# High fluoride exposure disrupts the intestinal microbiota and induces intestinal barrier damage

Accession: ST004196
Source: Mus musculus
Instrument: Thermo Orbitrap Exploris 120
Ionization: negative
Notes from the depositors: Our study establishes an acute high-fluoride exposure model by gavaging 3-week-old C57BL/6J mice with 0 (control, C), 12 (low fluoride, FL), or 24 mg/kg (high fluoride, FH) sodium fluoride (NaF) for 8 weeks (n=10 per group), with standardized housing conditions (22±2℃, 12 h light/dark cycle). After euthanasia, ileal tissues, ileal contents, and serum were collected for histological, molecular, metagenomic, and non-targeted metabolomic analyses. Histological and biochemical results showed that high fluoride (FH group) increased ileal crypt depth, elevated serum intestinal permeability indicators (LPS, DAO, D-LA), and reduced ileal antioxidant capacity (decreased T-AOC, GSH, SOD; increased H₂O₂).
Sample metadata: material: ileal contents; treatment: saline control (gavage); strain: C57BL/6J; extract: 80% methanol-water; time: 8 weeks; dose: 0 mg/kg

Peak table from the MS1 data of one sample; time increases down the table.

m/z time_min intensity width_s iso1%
555.1790 1.64 5.1e5 4 33
477.1716 1.64 1.2e6 4 26
377.0102 1.64 8.1e5 6 18
387.0122 1.64 6.4e5 7 -
341.0067 1.64 5.7e5 7 -
519.1755 1.65 7.6e5 5 29
430.1821 1.66 1.9e6 4 -
386.0043 1.66 7.9e5 8 -
195.8105 1.68 1.5e6 11 -
89.0242 1.68 3.9e6 4 -
197.8076 1.69 2.0e6 10 3
365.9468 1.69 7.8e5 10 -
267.0729 1.69 5.1e5 10 -
198.9360 1.69 7.2e5 34 -
164.8358 1.70 5.7e5 31 -
75.0086 1.72 1.3e6 1 -
146.9383 1.73 1.4e6 32 -
214.8796 1.73 6.7e5 4 -
190.9281 1.74 3.3e6 32 -
187.8607 1.74 2.8e6 27 3
87.0086 1.74 1.6e6 3 -
207.9308 1.74 5.8e5 34 -
75.0086 1.76 1.4e6 5 -
279.0561 1.77 3.3e6 5 11
177.0224 1.77 5.4e5 4 -
112.9854 1.78 5.7e5 60 -
305.0812 1.78 8.6e5 5 21
481.0355 1.78 5.3e5 7 25
285.9691 1.79 8.5e5 7 8
431.0767 1.79 7.0e5 7 -
406.1610 1.79 1.7e6 4 22
232.0587 1.79 5.9e5 7 -
437.0824 1.79 5.0e5 6 -
333.1119 1.80 3.3e6 6 -
289.9438 1.80 3.0e6 8 -
419.0456 1.80 2.8e6 6 22
299.9726 1.80 2.6e6 8 -
229.1189 1.80 2.4e6 6 11
712.2189 1.80 1.7e6 4 44
593.1456 1.80 1.6e6 6 35
480.0285 1.80 6.0e5 8 -
318.0091 1.80 5.7e5 10 -
497.0624 1.80 5.0e5 7 -
89.0242 1.80 3.6e6 3 -
548.1479 1.80 1.1e6 5 32
181.0138 1.80 7.3e5 7 11
253.0283 1.81 1.4e6 5 11
474.0723 1.81 1.1e6 8 -
230.1030 1.81 8.0e5 7 11
301.9695 1.81 7.8e5 7 -
334.1154 1.81 4.9e5 6 -
291.9408 1.82 1.8e6 8 -
421.0424 1.82 8.8e5 6 -
427.0792 1.82 5.8e5 6 -
186.0768 1.82 1.0e6 5 -
217.1190 1.83 1.1e6 4 12
428.0665 1.83 5.5e5 7 -
89.0242 1.84 3.6e6 1 -
288.1558 1.85 6.7e5 6 14
227.9968 1.85 7.2e5 15 -
244.0822 1.88 9.1e5 7 12
88.9879 1.89 1.0e6 2 -
271.0753 1.89 1.4e6 7 13
89.0242 1.90 3.6e6 6 -
88.9879 1.93 1.4e6 3 -
89.0242 1.95 3.4e6 3 -
75.0086 1.98 1.4e6 5 -
409.0330 1.99 5.7e5 8 -
89.0242 2.00 3.3e6 2 -
89.0242 2.03 3.2e6 2 -
75.0086 2.04 1.3e6 13 -
89.0243 2.07 3.2e6 1 -
88.9879 2.07 1.1e6 3 -
89.0242 2.09 3.3e6 7 -
207.9308 2.09 5.3e5 73 -
88.9879 2.14 1.3e6 4 -
146.9383 2.15 1.5e6 19 -
287.0330 2.17 6.5e5 6 -
214.0718 2.18 7.8e5 8 -
88.9879 2.19 1.3e6 2 -
88.9879 2.21 1.3e6 1 -
324.0930 2.23 9.2e5 9 14
75.0086 2.23 1.3e6 2 -
318.0276 2.24 6.8e5 7 -
343.9752 2.24 6.1e5 7 13
89.0242 2.25 3.2e6 3 -
75.0086 2.25 1.4e6 3 -
254.0796 2.25 5.4e5 6 14
281.0985 2.25 5.0e5 6 -
232.1186 2.27 5.3e5 9 -
245.1138 2.27 5.0e5 6 15
189.8577 2.28 2.1e6 55 -
89.0243 2.28 3.2e6 1 -
88.9879 2.28 1.5e6 5 -
89.0242 2.31 3.2e6 2 -
187.8607 2.32 3.3e6 55 -
75.0086 2.32 1.4e6 2 -
88.9879 2.33 1.4e6 3 -
146.9383 2.34 1.6e6 9 -
190.9281 2.34 3.5e6 64 3
336.8581 2.34 6.1e5 49 -
198.9360 2.36 7.9e5 68 -
214.8796 2.37 9.4e5 48 -
112.9854 2.38 5.9e5 7 -
146.9383 2.38 1.6e6 3 -
88.9879 2.38 1.2e6 1 -
302.0665 2.39 5.9e5 9 20
75.0086 2.40 1.4e6 6 -
146.9383 2.44 1.5e6 15 -
246.0978 2.44 4.4e6 9 11
89.0242 2.44 3.2e6 17 -
88.9879 2.45 1.9e6 3 -
75.0086 2.45 1.4e6 5 -
382.0995 2.48 2.8e6 11 15
230.1030 2.49 9.3e5 10 -
88.9879 2.55 1.9e6 6 -
75.0086 2.55 1.3e6 2 -
232.1186 2.56 4.2e6 10 11
75.0086 2.59 1.4e6 3 -
88.9879 2.60 1.6e6 6 -
227.1397 2.65 3.3e6 7 12
75.0086 2.65 1.4e6 5 -
88.9879 2.67 1.6e6 2 -
205.8394 2.68 7.4e5 36 -
89.0243 2.69 3.2e6 15 -
88.9879 2.69 1.5e6 1 2
245.1138 2.70 6.6e5 5 -
88.9879 2.73 1.6e6 4 -
207.8364 2.74 7.0e5 46 -
235.9257 2.74 1.5e6 73 -
195.8106 2.75 1.5e6 31 -
199.8047 2.75 9.5e5 32 -
197.8076 2.77 2.1e6 28 -
75.0086 2.77 1.4e6 16 -
88.9879 2.77 1.4e6 5 -
194.0455 2.79 2.9e6 6 10
187.0609 2.84 9.7e5 4 10
87.0086 2.87 1.6e6 72 -
459.1724 2.87 9.7e5 4 23
89.0242 2.87 3.2e6 2 -
305.0661 2.87 5.8e5 5 16
202.0176 2.88 5.4e5 11 -
244.1298 2.88 9.6e5 3 11
229.1553 2.89 6.8e5 3 12
537.1992 2.90 1.4e6 3 52
380.0614 2.92 1.2e6 7 19
923.8512 2.97 2.5e6 2 84
279.0842 2.98 4.1e6 2 12
117.0555 2.99 1.1e6 3 6
310.0861 2.99 1.0e6 3 17
75.0086 2.99 1.3e6 1 -
96.9599 2.99 9.6e5 2 -
227.1398 3.00 3.2e6 3 13
330.1665 3.00 1.9e6 2 16
75.0086 3.01 1.4e6 2 -
176.0384 3.02 1.3e6 3 -
388.1717 3.02 5.2e5 3 20
272.1612 3.02 1.1e6 2 12
324.0719 3.03 1.5e6 3 17
274.0387 3.03 1.0e6 4 10
216.0874 3.04 4.4e6 3 10
308.0804 3.04 1.0e6 6 13
75.0086 3.05 1.3e6 2 -
96.9599 3.05 9.7e5 2 -
89.0243 3.07 3.2e6 15 -
229.1554 3.07 7.8e5 2 12
189.0765 3.08 3.9e6 2 8
202.1081 3.09 3.2e6 3 9
519.2663 3.09 1.9e6 2 24
278.0698 3.09 1.4e6 4 15
349.0119 3.09 1.3e6 3 16
188.0924 3.09 1.3e6 3 9
187.0608 3.09 1.0e6 2 8
217.0172 3.09 9.9e5 7 8
517.1382 3.09 5.8e5 2 26
394.0553 3.09 5.6e5 2 -
261.0069 3.09 3.0e6 5 -
246.9913 3.09 2.8e6 8 9
331.0598 3.09 7.1e5 2 16
387.1772 3.09 5.5e5 2 -
274.0927 3.09 2.9e6 3 12
545.2597 3.09 8.8e5 2 31
611.2615 3.10 1.9e6 2 41
429.1536 3.10 1.8e6 3 24
204.9808 3.10 1.3e6 8 -
264.0906 3.10 1.1e6 4 11
249.0875 3.10 1.0e6 2 14
506.2499 3.10 5.8e5 2 25
330.1663 3.10 5.0e5 3 17
665.1804 3.10 3.0e6 3 41
335.1341 3.10 2.8e6 3 15
507.0963 3.10 1.3e6 3 28
239.0589 3.10 1.2e6 2 15
238.0750 3.10 1.2e6 5 -
233.1026 3.10 1.1e6 3 12
271.0695 3.10 1.1e6 3 -
96.9599 3.10 1.1e6 28 -
732.2863 3.10 1.0e6 2 33
479.0821 3.10 9.7e5 3 18
868.2619 3.10 5.2e5 2 -
307.1028 3.11 1.5e6 3 14
385.0227 3.11 1.1e6 5 17
129.0191 3.11 7.8e5 32 -
290.0698 3.12 7.8e5 3 15
361.1131 3.12 6.9e5 2 -
497.0675 3.12 5.1e5 4 24
305.0330 3.12 5.0e5 3 18
196.0282 3.12 4.9e5 4 -
402.1216 3.12 1.2e6 2 29
491.1884 3.12 5.4e5 2 27
502.0464 3.12 5.1e5 2 27
288.1559 3.12 5.0e5 2 -
324.0224 3.13 2.7e6 2 13
232.9922 3.13 1.6e6 4 -
181.0503 3.13 4.4e6 3 9
276.0541 3.13 4.3e6 3 11
87.0086 3.13 1.6e6 10 5
288.0177 3.14 1.9e6 4 11
474.1293 3.14 7.2e5 2 18
345.0751 3.14 2.3e6 2 15
522.2196 3.14 2.1e6 2 25
188.9859 3.14 1.7e6 6 8
343.9620 3.14 9.0e5 2 12
263.0588 3.14 5.5e5 4 -
258.1342 3.14 5.4e5 2 -
291.0980 3.15 3.4e6 2 15
499.0874 3.15 1.7e6 3 23
270.0072 3.15 5.3e5 5 -
361.1427 3.16 2.2e6 2 16
125.0241 3.16 1.0e6 2 7
266.1061 3.16 1.0e6 4 -
464.1664 3.16 5.2e5 2 -
128.0350 3.16 2.1e6 2 5
573.1848 3.16 9.7e5 2 31
551.2345 3.16 9.4e5 2 32
541.2478 3.16 9.0e5 2 27
577.1342 3.16 8.9e5 3 37
548.1545 3.16 5.5e5 2 32
643.1439 3.17 2.7e6 2 34
241.1189 3.17 2.6e6 2 11
359.1272 3.17 1.7e6 2 18
359.0538 3.17 1.2e6 3 18
308.1166 3.17 1.2e6 3 14
280.0856 3.17 1.1e6 3 8
322.1248 3.17 1.1e6 2 11
187.0607 3.17 1.0e6 2 -
295.1060 3.17 8.9e5 2 -
423.1510 3.17 7.6e5 2 19
281.1114 3.18 1.1e6 3 13
357.0956 3.18 8.6e5 2 -
246.0979 3.18 6.1e5 2 -
89.0242 3.18 3.2e6 6 -
521.1444 3.18 7.2e5 2 28
224.0561 3.18 6.7e5 2 -
324.1115 3.18 6.0e5 3 -
337.1498 3.19 1.8e6 2 16
329.0297 3.19 8.8e5 3 -
360.1112 3.19 1.7e6 2 -
75.0086 3.19 1.5e6 9 -
274.0384 3.19 6.2e5 5 16
275.0225 3.19 2.5e6 3 11
284.1610 3.19 1.7e6 2 11
337.0558 3.20 7.2e5 12 17
249.0974 3.20 6.3e5 2 -
443.1915 3.20 1.4e6 2 22
307.0850 3.20 7.1e5 3 14
158.0819 3.21 1.4e6 2 9
260.1136 3.21 1.2e6 2 11
190.9280 3.21 9.5e5 18 -
234.0801 3.21 1.5e6 2 10
254.0124 3.22 7.4e5 3 11
228.0874 3.22 6.0e5 4 14
387.2242 3.22 5.9e5 2 22
463.1495 3.22 1.5e6 2 19
75.0086 3.22 1.3e6 3 -
189.0765 3.22 6.5e5 2 -
248.0593 3.23 2.3e6 2 10
258.9913 3.23 1.4e6 5 9
427.0812 3.23 1.0e6 3 20
279.1013 3.23 9.4e5 3 -
352.8918 3.23 6.2e5 3 -
324.0719 3.23 5.6e5 2 15
381.1149 3.23 2.0e6 2 19
350.8950 3.23 7.4e5 2 -
142.0507 3.23 6.1e5 2 -
148.0434 3.23 5.2e5 2 -
702.3304 3.24 3.8e6 3 37
284.0262 3.24 2.4e6 7 10
389.1457 3.24 7.9e5 2 15
232.9757 3.24 1.4e6 8 -
317.1249 3.25 6.5e5 2 15
182.0819 3.25 5.0e5 2 -
188.0350 3.25 3.0e6 3 11
577.1343 3.25 2.9e6 2 32
309.0544 3.25 8.2e5 2 14
176.0019 3.25 7.5e5 7 -
307.0934 3.25 7.0e5 2 22
342.1662 3.25 5.4e5 2 22
337.1498 3.26 1.7e6 2 16
227.9968 3.26 1.6e6 4 -
261.1240 3.26 1.4e6 2 13
162.8387 3.26 8.6e5 5 -
479.0822 3.26 8.4e5 3 23
160.8417 3.26 7.7e5 5 -
187.8606 3.26 5.2e5 5 -
158.0819 3.27 1.6e6 2 10
369.1770 3.28 4.1e6 2 20
399.0383 3.28 1.6e6 4 17
428.2142 3.28 8.1e5 2 24
301.0712 3.28 6.7e5 2 19
380.9913 3.28 2.5e6 7 20
365.0870 3.28 1.6e6 2 20
341.1821 3.28 1.4e6 2 16
319.0817 3.28 1.1e6 2 -
75.0086 3.29 1.4e6 8 -
323.1454 3.29 8.8e5 2 12
600.2625 3.29 1.8e6 2 30
277.0857 3.29 1.6e6 2 11
189.1129 3.29 1.1e6 2 10
128.0351 3.29 7.9e5 3 -
275.1033 3.29 7.8e5 2 17
315.0955 3.29 7.2e5 2 17
393.0380 3.29 5.6e5 2 17
363.1584 3.29 5.2e5 2 -
571.2068 3.29 5.1e5 2 -
89.0242 3.30 3.1e6 42 -
522.2084 3.30 1.2e6 2 30
200.9859 3.30 6.8e5 5 -
439.1601 3.30 6.2e5 2 29
184.0975 3.30 6.1e5 2 -
249.0334 3.30 5.8e5 2 -
290.1141 3.30 5.2e5 2 -
314.1604 3.30 5.1e5 2 -
278.1063 3.30 1.7e6 3 14
226.0717 3.30 1.3e6 2 14
425.1416 3.30 6.7e5 2 21
270.0978 3.30 6.6e5 2 17
363.1218 3.30 6.4e5 4 15
295.0962 3.30 5.2e5 3 -
336.1114 3.30 5.0e5 5 -
182.0819 3.31 7.9e5 2 -
172.9911 3.31 4.5e6 7 8
213.0765 3.31 5.9e5 2 -
286.1767 3.32 4.2e6 2 12
338.0909 3.32 1.0e6 3 16
383.0909 3.32 8.0e5 3 21
258.0437 3.32 1.9e6 3 12
335.0767 3.32 1.5e6 2 -
325.0479 3.32 9.8e5 2 25
339.0268 3.32 8.9e5 2 17
366.0458 3.32 6.3e5 2 19
477.0494 3.32 6.0e5 2 -
651.1744 3.32 5.7e5 5 -
352.0664 3.32 5.6e5 2 -
303.0505 3.33 1.9e6 2 17
260.1037 3.33 1.8e6 2 12
201.0765 3.33 6.6e5 2 -
213.0567 3.33 5.3e5 8 -
243.1710 3.33 5.1e5 2 -
336.0711 3.33 1.1e6 2 18
523.1662 3.34 1.0e6 2 22
269.0662 3.34 2.0e6 2 11
248.0958 3.34 1.9e6 2 11
274.1290 3.34 1.3e6 2 14
427.2331 3.34 9.3e5 2 22
247.0277 3.35 2.2e6 4 11
212.0925 3.35 2.1e6 2 12
524.2719 3.35 1.2e6 3 24
272.0957 3.35 1.1e6 2 14
292.0855 3.35 8.0e5 5 -
258.1342 3.36 3.5e6 2 12
338.1271 3.36 5.5e5 3 -
137.0241 3.36 2.4e6 2 7
365.0870 3.36 1.9e6 2 20
319.0817 3.36 1.8e6 2 18
160.8416 3.36 8.4e5 6 -
413.0901 3.36 7.4e5 4 24
346.1320 3.37 9.6e5 2 23
479.0823 3.37 5.6e5 2 23
187.8606 3.37 5.1e5 6 -
189.1128 3.37 2.6e6 2 10
316.1759 3.37 2.5e6 2 16
385.1063 3.37 1.3e6 3 17
391.1365 3.37 9.0e5 2 38
250.0847 3.37 6.2e5 2 -
422.1559 3.37 2.4e6 2 20
162.8387 3.37 8.1e5 6 -
587.2673 3.37 5.7e5 2 24
423.2239 3.37 5.0e5 3 22
365.1960 3.38 1.2e6 2 20
335.1342 3.38 9.6e5 6 21
279.1190 3.38 8.5e5 2 -
365.1380 3.38 6.7e5 2 18
272.1134 3.39 3.3e6 4 11
242.9964 3.39 2.5e6 3 11
275.0225 3.39 1.5e6 3 12
433.2546 3.39 1.4e6 1 18
397.0972 3.39 9.8e5 3 17
252.1003 3.39 9.3e5 2 14
183.0295 3.39 6.4e5 3 -
